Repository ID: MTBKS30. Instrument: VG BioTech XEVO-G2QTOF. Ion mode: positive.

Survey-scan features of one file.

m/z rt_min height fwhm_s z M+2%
97.967 0.30 8.7e1 2 - -
122.924 0.81 2.1e3 2 - -
206.887 0.82 1.3e3 2 - -
130.049 0.88 7.8e2 4 - -
381.078 0.95 2.1e3 4 - -
383.077 0.95 2.1e2 4 - -
84.044 1.00 1.6e2 4 - -
130.047 1.06 7.0e1 6 - -
162.021 1.07 2.3e2 8 - -
116.014 1.08 3.8e1 2 - -
310.082 1.09 2.8e1 2 - -
233.064 1.10 7.2e1 4 - -
142.034 1.10 5.0e1 3 - -
76.018 1.12 6.5e1 3 - -
308.092 1.13 2.4e2 3 - -
233.059 1.13 1.3e2 3 - -
309.091 1.14 5.7e1 5 - -
233.052 1.14 4.9e1 3 - -
308.088 1.15 2.1e2 8 - -
179.048 1.21 1.8e2 4 - -
116.017 1.22 2.3e1 4 - -
179.043 1.25 7.3e1 3 - -
144.009 1.29 3.7e1 2 - -
179.053 1.32 1.6e2 5 - -
162.016 1.34 1.1e2 5 - -
76.023 1.37 1.7e2 2 - -
181.042 1.37 6.9e1 3 - -
130.048 1.38 2.4e2 4 - -
144.012 1.38 1.4e2 4 - -
187.050 1.39 6.2e1 2 - -
102.056 1.39 3.6e1 2 - -
76.022 1.39 2.6e2 5 - -
179.048 1.40 1.4e3 5 1 -
162.021 1.40 6.9e2 5 - -
84.044 1.40 2.2e2 6 - -
142.031 1.40 1.4e2 5 - -
215.045 1.40 6.2e1 2 - -
308.090 1.41 1.1e3 6 - -
84.048 1.41 1.6e2 2 - -
170.026 1.41 7.9e1 3 - -
233.060 1.42 3.0e2 4 - -
181.043 1.42 8.0e1 2 - -
116.016 1.43 2.3e2 5 - -
179.042 1.52 3.5e1 3 - -
308.080 1.54 5.6e1 2 - -
132.099 1.83 1.3e2 2 - -
132.103 1.87 9.5e1 6 - -
86.096 1.89 5.5e2 4 - -
120.083 2.00 5.6e1 2 - -
163.036 2.01 1.7e2 3 - -
131.049 2.28 1.2e2 3 - -
120.081 2.28 4.8e3 3 1 -
166.087 2.29 1.1e3 3 1 -
103.053 2.29 2.5e2 3 - -
149.059 2.29 1.1e2 4 - -
93.069 2.29 6.1e1 2 - -
79.056 2.31 5.8e1 3 - -
160.038 2.55 1.3e2 2 - -
77.038 2.69 1.4e2 5 - -
163.039 2.70 6.2e3 5 1 1
145.028 2.70 2.8e3 5 - -
135.044 2.70 2.4e3 5 1 -
117.034 2.70 1.8e3 5 1 -
89.039 2.70 1.4e3 5 - -
164.041 2.70 5.7e2 5 - -
107.048 2.70 2.5e2 4 - -
146.027 2.70 1.9e2 6 - -
146.037 2.72 9.8e1 5 - -
146.032 2.73 1.5e2 7 - -
77.041 2.75 4.6e1 3 - -
773.214 2.95 8.7e2 2 - -
465.104 2.95 8.2e2 2 - -
775.213 2.95 8.8e1 2 - -
303.051 2.95 8.1e2 3 - -
627.153 2.96 1.4e2 1 - -
612.151 3.04 2.0e2 1 - -
757.217 3.04 1.2e3 3 1 -
612.186 3.04 9.2e1 2 - -
147.062 3.04 3.0e1 2 - -
287.055 3.05 2.4e3 3 1 4
449.109 3.05 2.2e3 3 1 4
595.160 3.05 2.4e2 2 - -
611.167 3.06 4.7e2 3 - -
85.029 3.13 1.0e2 1 - -
287.055 3.14 2.8e3 3 1 -
757.220 3.14 1.7e3 3 1 13
611.162 3.15 7.2e2 3 1 -
129.052 3.15 1.7e2 3 - -
612.153 3.15 9.3e1 4 - -
449.108 3.16 2.2e3 3 1 -
450.105 3.16 4.2e2 3 - -
595.162 3.16 2.2e2 1 - -
177.055 3.23 7.7e2 4 - -
89.036 3.23 1.9e2 4 - -
145.029 3.23 7.8e2 4 - -
145.028 3.33 1.1e2 2 - -
235.179 3.54 1.8e3 2 1 -
86.096 3.55 1.4e3 3 1 -
235.182 3.55 1.4e3 2 1 -
235.184 3.58 3.8e2 2 - -
236.182 3.59 1.0e2 2 - -
147.064 3.89 6.8e1 2 - -
129.045 3.91 5.0e1 2 - -
612.171 3.91 3.1e2 2 1 -
129.055 3.91 2.2e2 2 - -
466.105 3.91 1.7e2 2 - -
303.050 3.92 5.0e3 3 1 3
611.161 3.93 9.2e2 3 - -
465.104 3.93 7.0e2 3 - -
147.067 3.96 9.6e1 3 - -
147.067 4.18 1.1e2 2 - -
450.113 4.18 8.5e1 3 - -
129.052 4.18 5.8e1 3 - -
595.187 4.19 2.1e2 3 - -
129.055 4.19 1.5e2 3 - -
287.055 4.19 3.8e3 3 1 -
595.163 4.19 6.7e2 2 1 -
449.107 4.19 5.2e2 1 - -
450.125 4.20 7.9e1 2 - -
609.285 4.60 7.0e1 4 - -
265.159 4.61 5.4e1 2 - -
591.269 4.62 6.3e1 1 - -
590.274 4.62 1.9e2 1 - -
404.188 4.62 7.3e1 1 - -
572.272 4.62 5.4e1 2 - -
263.141 4.62 3.8e1 1 - -
608.300 4.62 1.7e2 3 1 -
283.162 4.62 4.5e1 2 - -
135.116 4.87 8.7e1 2 - -
193.157 4.87 8.4e1 3 - -
109.100 4.88 6.0e1 4 - -
119.085 4.89 4.3e1 3 - -
792.320 4.97 8.0e1 1 - -
145.065 4.97 5.4e1 1 - -
811.371 4.97 1.5e2 1 - -
810.352 4.97 5.6e2 3 1 -
755.338 5.02 5.7e1 1 - -
753.319 5.03 2.6e2 1 1 -
533.219 5.09 1.1e2 3 - -
422.202 5.23 5.8e2 3 - -
301.178 5.24 2.6e2 2 - -
609.306 5.24 1.5e2 3 - -
590.274 5.25 5.5e2 4 1 -
608.288 5.25 5.3e2 3 - -
122.027 5.25 5.0e2 2 - -
169.086 5.25 3.1e2 2 - -
283.168 5.25 1.6e2 2 - -
173.089 5.25 6.8e1 2 - -
273.185 5.25 3.9e1 3 - -
609.281 5.25 2.3e2 2 1 -
404.175 5.25 6.2e1 3 - -
302.188 5.25 4.1e1 3 - -
590.283 5.26 5.4e2 3 1 -
404.197 5.27 1.0e2 2 - -
461.211 5.28 1.4e2 4 - -
145.059 5.29 2.2e2 3 - -
739.363 5.37 8.1e1 2 - -
251.067 5.37 7.1e1 2 - -
738.331 5.38 7.1e2 3 1 -
719.342 5.38 1.6e2 4 1 -
122.024 5.38 7.2e1 2 - -
739.300 5.38 4.2e1 3 - -
720.321 5.39 1.8e2 2 - -
737.330 5.39 1.1e3 4 - -
251.072 5.39 6.4e1 4 - -
217.086 5.40 1.3e2 3 - -
123.080 5.60 5.0e2 6 - -
169.081 5.68 4.0e1 2 - -
169.087 5.74 7.1e1 5 - -
123.079 5.74 1.1e2 4 - -
125.099 5.74 9.9e1 3 - -
265.153 5.82 1.6e2 6 - -
153.090 5.82 5.4e1 8 - -
137.094 5.82 4.6e1 7 - -
169.086 5.85 2.6e3 8 1 -
123.080 5.85 3.6e2 9 - -
531.198 5.85 1.9e2 8 - -
281.154 5.85 1.2e2 8 - -
125.060 5.85 6.2e1 9 - -
171.075 5.85 3.5e1 7 - -
567.225 5.88 2.3e3 8 1 -
568.236 5.88 9.4e2 7 - -
531.211 5.88 3.6e2 7 - -
125.097 5.88 3.0e2 7 - -
570.220 5.88 7.3e1 8 - -
452.240 5.88 6.5e1 5 - -
381.133 5.90 1.4e2 7 - -
283.169 5.90 8.0e1 9 - -
265.158 5.91 1.1e2 7 - -
549.206 5.91 9.4e1 10 - -
125.063 5.91 6.7e1 6 - -
83.084 6.19 2.3e1 2 - -
125.096 6.20 6.4e1 3 - -
171.105 6.20 4.3e1 2 - -
123.081 6.24 9.9e1 6 - -
123.076 6.24 8.5e1 3 - -
975.537 6.89 4.7e2 4 - -
469.260 6.90 2.2e3 4 - -
283.170 6.90 1.5e3 6 1 -
169.086 6.90 1.3e3 3 - -
301.180 6.90 3.1e2 3 - -
434.241 6.90 2.6e2 2 - -
937.489 6.90 7.7e1 4 - -
415.213 6.90 7.2e1 6 - -
266.166 6.92 2.3e2 2 - -
415.230 6.92 1.7e2 3 - -
111.017 8.54 5.5e1 5 - -
111.020 9.11 4.7e1 2 - -
111.022 10.66 4.0e1 1 - -
267.272 10.94 5.6e1 5 - -
147.927 11.21 2.0e2 5 - -
108.905 11.36 9.4e1 3 - -
149.931 11.39 2.4e2 4 - -
108.901 11.41 4.4e1 5 - -
147.931 11.66 1.4e2 7 - -
108.901 11.68 5.5e1 9 - -
147.936 11.70 8.2e1 6 - -
338.339 11.90 6.2e2 2 - -
339.349 11.91 1.6e2 1 - -
108.907 12.10 6.5e1 7 - -
108.903 12.13 4.1e1 12 - -
147.930 12.20 2.4e2 3 - -
147.935 12.30 1.7e2 5 - -
149.931 12.32 1.8e2 6 - -
106.905 12.39 1.1e2 13 - -
147.929 12.47 2.0e2 3 - -
149.931 12.48 2.1e2 4 - -
108.903 12.51 1.1e2 9 - -
147.931 12.52 2.2e2 5 - -
97.968 13.41 9.7e1 5 - -
97.968 13.50 5.8e1 4 - -
97.968 13.79 1.2e2 3 - -
97.969 14.04 2.5e1 2 - -
97.971 14.34 6.0e1 3 - -
